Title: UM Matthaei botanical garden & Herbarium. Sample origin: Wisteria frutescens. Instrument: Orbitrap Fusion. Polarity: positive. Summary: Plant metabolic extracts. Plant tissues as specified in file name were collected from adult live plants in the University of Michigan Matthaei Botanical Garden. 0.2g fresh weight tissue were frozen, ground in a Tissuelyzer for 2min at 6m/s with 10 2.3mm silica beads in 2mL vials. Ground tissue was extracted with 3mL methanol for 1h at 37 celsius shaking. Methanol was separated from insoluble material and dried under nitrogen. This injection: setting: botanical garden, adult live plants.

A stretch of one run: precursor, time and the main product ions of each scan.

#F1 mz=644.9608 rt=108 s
237.0357 100
221.0621 34
373.0105 19
304.8940 14
357.0378 9
305.0227 5
289.0494 4

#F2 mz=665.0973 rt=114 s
360.0121 100
340.9912 49
339.9840 21
336.0627 15
336.0985 12
503.0489 11
257.9815 10
415.4979 9
82.9106 7
84.8778 7
219.9299 7
219.9073 6
63.0533 5

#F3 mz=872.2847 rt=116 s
299.0548 100
461.1073 24
315.0496 16
418.1139 8
120.0657 5
300.0591 4
607.1625 4
